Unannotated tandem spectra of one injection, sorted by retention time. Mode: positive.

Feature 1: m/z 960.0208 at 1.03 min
736.157   100.0, 865.609   88.9, 920.833   84.5, 957.981   57.8

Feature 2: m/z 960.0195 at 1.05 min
852.183   100.0, 748.917   86.5, 842.393   71.2, 867.653   71.2, 677.638   63.5, 921.994   57.7,
957.979   51.9

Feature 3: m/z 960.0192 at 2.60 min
813.869   100.0, 900.792   81.5, 844.827   77.8, 754.117   74.1, 163.027   70.3, 187.060   70.3,
568.892   68.5, 923.003   68.5, 620.967   66.7, 789.986   64.8, 957.997   51.9

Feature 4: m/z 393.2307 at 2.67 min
149.025   100.0, 370.197   93.4, 388.954   51.4, 147.081   47.7, 312.902   46.7, 347.182   46.7,
178.106   44.9, 303.199   44.9, 335.163   43.0, 150.020   42.1, 275.942   42.1, 295.185   41.1,
373.074   41.1, 373.367   41.1, 390.191   39.2, 151.024   38.3, 156.894   38.3, 234.861   38.3,
267.863   38.3, 341.403   38.3, 151.911   37.4, 336.045   37.4, 374.263   37.4, 375.940   37.4,
349.902   36.5, 167.035   33.7, 377.206   33.7, 188.921   32.7

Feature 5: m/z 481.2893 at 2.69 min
221.083   100.0, 345.098   71.2, 388.840   71.2, 464.223   69.7, 479.251   68.2, 393.764   66.7,
393.149   63.7, 441.298   63.7, 455.117   59.1, 175.125   57.6, 396.855   56.1, 220.941   54.5,
352.184   53.0

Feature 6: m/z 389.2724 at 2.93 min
205.130   100.0, 206.133   26.0, 178.119   9.6, 149.025   6.7, 183.040   5.1, 387.248   4.7,
167.038   4.5, 195.112   4.1

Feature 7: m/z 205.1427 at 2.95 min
178.120   100.0, 145.001   27.1, 143.994   17.9, 164.117   15.9, 117.983   11.7, 189.159   11.7,
179.125   11.4, 193.082   11.2, 180.128   9.2, 46.981   8.9, 164.002   8.7, 196.135   6.5

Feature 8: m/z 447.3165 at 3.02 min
275.291   100.0, 162.987   94.3, 212.954   88.6, 439.107   79.3, 377.002   77.4, 223.124   75.5,
362.844   71.7, 249.908   69.8, 320.997   69.8, 406.070   69.8, 380.992   67.9, 429.159   67.9,
439.303   67.9

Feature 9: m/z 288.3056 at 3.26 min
273.218   100.0, 151.149   46.0, 120.105   44.4, 269.176   40.5, 134.120   39.7, 243.131   38.9,
170.960   37.3, 140.111   36.5, 201.190   36.5, 253.192   34.1, 113.055   33.3, 148.123   31.7,
160.133   30.9, 227.202   30.2, 219.099   29.4, 268.084   29.4, 285.290   29.4, 103.096   28.6,
248.990   27.8, 286.316   26.2

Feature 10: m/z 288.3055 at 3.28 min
160.126   100.0, 116.110   58.1, 220.941   51.4, 258.084   48.6, 98.082   47.6, 183.066   47.6,
232.947   47.6, 233.032   47.6, 214.155   46.7, 219.058   46.7, 258.938   44.7, 273.223   44.7,
132.984   42.9, 231.182   41.9, 249.914   41.0, 226.166   39.1, 101.925   38.1, 286.315   38.1,
278.131   35.2, 237.942   34.3, 185.094   33.3

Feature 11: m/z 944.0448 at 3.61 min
870.446   100.0, 941.700   96.2, 840.817   83.0, 485.379   77.3, 687.012   77.3, 651.811   75.4,
688.953   75.4, 842.295   73.6, 844.705   71.7, 663.688   69.8, 925.368   67.9, 747.714   66.0,
611.095   60.4

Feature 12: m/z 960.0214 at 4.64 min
624.827   100.0, 328.986   95.7, 927.518   95.7, 299.126   91.4, 741.678   91.4, 786.716   91.4,
637.903   87.0, 940.790   87.0, 615.253   84.8, 785.823   78.3, 798.785   78.3, 880.757   78.3,
595.793   76.1, 896.322   76.1

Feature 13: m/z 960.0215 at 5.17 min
226.953   100.0, 884.832   70.4, 908.849   67.3, 296.181   53.0, 900.290   49.0, 291.161   46.9,
822.778   46.9, 900.708   44.9, 158.962   41.8, 173.072   41.8, 268.968   40.8, 578.721   40.8,
820.051   40.8, 849.055   39.8, 955.990   39.8, 801.105   38.8, 885.815   37.7, 842.792   35.7

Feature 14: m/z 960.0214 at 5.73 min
226.948   100.0, 288.922   67.1, 688.347   65.8, 319.220   64.5, 158.969   60.5, 414.867   59.2,
270.979   54.0, 770.430   54.0, 818.986   54.0, 681.312   52.6, 805.990   51.3, 839.357   51.3,
957.974   51.3, 786.945   50.0, 739.049   48.7, 668.989   47.4, 703.266   47.4, 928.173   47.4,
733.837   46.0

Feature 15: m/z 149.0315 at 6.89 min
135.103   100.0, 105.961   21.5, 134.094   18.8, 106.001   18.4, 123.966   17.9, 121.077   16.1

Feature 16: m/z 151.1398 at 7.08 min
135.106   100.0, 122.097   39.5, 63.094   36.7, 120.082   32.7, 136.105   31.3, 118.966   30.6,
134.092   27.9, 149.023   27.9, 86.069   27.2, 87.965   25.9, 137.103   25.9, 83.059   25.2,
144.946   25.2, 125.106   24.5, 112.954   23.8

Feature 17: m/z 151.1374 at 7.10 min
135.102   100.0, 120.082   56.3, 136.108   21.3, 134.095   19.7, 121.096   16.5, 107.072   16.1,
119.057   15.7, 128.017   14.6

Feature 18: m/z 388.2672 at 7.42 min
149.023   100.0, 276.130   56.8, 295.189   54.3, 386.215   54.3, 93.079   53.1, 141.012   53.1,
385.168   51.9, 371.227   50.6, 259.897   48.1, 349.192   48.1, 350.882   46.9, 385.283   38.3

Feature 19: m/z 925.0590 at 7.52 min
922.009   100.0, 923.013   35.2

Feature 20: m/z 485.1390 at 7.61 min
483.263   100.0, 244.791   73.1, 208.137   62.8, 437.028   61.5, 375.997   60.3, 285.805   56.4,
383.167   55.1, 291.864   53.8, 316.846   53.8, 335.214   52.5, 337.140   51.3, 162.099   50.0,
467.801   50.0, 482.323   50.0, 169.017   48.7, 469.309   48.7, 220.938   46.2, 302.087   46.2,
417.152   46.2, 156.889   44.9, 415.901   44.9, 482.269   41.0

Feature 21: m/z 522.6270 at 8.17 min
520.071   100.0, 182.889   77.6, 342.950   77.6, 468.034   77.6, 387.021   70.7, 501.906   69.0,
270.322   67.3, 354.136   67.3, 520.816   67.3, 252.878   65.5, 519.250   62.1

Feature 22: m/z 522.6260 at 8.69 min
270.316   100.0, 503.222   72.8, 519.354   63.0, 503.307   55.6, 520.348   55.6, 451.241   50.6,
283.088   48.2, 301.058   46.9, 479.273   43.2

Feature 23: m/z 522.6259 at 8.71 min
520.359   100.0, 432.837   98.2, 485.796   85.5, 439.007   83.7, 243.072   80.0, 270.305   76.4,
423.272   74.5, 515.118   74.5, 342.795   72.8, 184.881   70.9, 398.840   70.9, 458.747   65.5,
387.035   60.0

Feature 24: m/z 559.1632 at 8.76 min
288.921   100.0, 410.292   92.7, 270.917   86.8, 232.210   83.9, 224.070   79.4, 200.957   70.6,
167.067   69.1, 320.103   67.7, 267.111   66.2, 268.994   66.2, 289.909   63.3, 433.093   61.8,
283.960   60.3, 485.283   60.3, 525.285   57.4, 557.355   54.4, 399.906   52.9, 158.017   51.5,
556.491   51.5

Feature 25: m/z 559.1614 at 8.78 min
301.206   100.0, 140.071   98.1, 445.948   94.3, 529.320   84.9, 209.028   83.0, 489.122   81.1,
288.914   79.3, 133.067   77.3, 276.150   75.5, 362.855   75.5, 354.965   71.7, 375.149   67.9,
424.899   66.1, 463.773   66.1, 557.372   66.1

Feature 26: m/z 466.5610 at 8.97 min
463.783   100.0, 464.302   78.8, 315.177   75.3, 293.898   64.7, 389.178   58.8, 388.177   55.3,
404.387   55.3, 449.348   55.3, 328.814   54.1, 463.290   54.1, 265.954   52.9, 175.960   49.4,
242.288   49.4, 295.151   49.4, 121.099   48.2, 226.952   48.2, 158.961   45.9, 380.852   45.9,
264.956   43.5, 270.979   43.5, 335.123   43.5, 364.297   43.5, 417.035   43.5, 318.982   42.3,
141.050   41.2, 172.863   41.2, 351.897   41.2

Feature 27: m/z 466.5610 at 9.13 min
232.131   100.0, 463.781   84.4, 373.209   75.0, 451.453   68.8, 464.772   68.8, 464.276   64.1,
464.329   64.1, 265.964   54.7, 314.844   54.7, 397.224   54.7, 464.424   50.0, 226.946   42.2

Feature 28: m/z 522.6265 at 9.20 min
270.317   100.0, 331.033   100.0, 455.755   93.0, 485.291   91.2, 271.321   80.7, 383.151   77.2,
463.991   77.2, 480.982   75.4, 520.333   75.4, 269.722   71.9, 503.316   68.4, 519.232   68.4,
327.786   66.6, 335.159   66.6, 519.826   66.6, 324.207   63.1, 454.239   61.4

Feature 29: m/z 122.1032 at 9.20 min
106.063   100.0, 108.076   67.5, 107.072   62.3, 120.080   24.7, 103.954   23.4

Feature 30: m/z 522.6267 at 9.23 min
270.316   100.0, 456.260   37.4, 121.967   33.5, 437.244   31.6, 252.890   29.7, 482.240   29.7,
488.343   28.4, 498.479   28.4, 456.847   27.7, 320.858   27.1, 342.773   27.1, 482.284   27.1,
485.786   25.2, 133.083   24.5, 202.894   23.9, 440.250   23.9, 479.273   23.9, 248.962   23.2

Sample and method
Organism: Cyanobacteria
Instrument: maXis
Preparation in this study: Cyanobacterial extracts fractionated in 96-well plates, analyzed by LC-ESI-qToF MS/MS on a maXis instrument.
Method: LC-ESI-qToF MS/MS, maXis
Data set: Cyanobacteria
Repository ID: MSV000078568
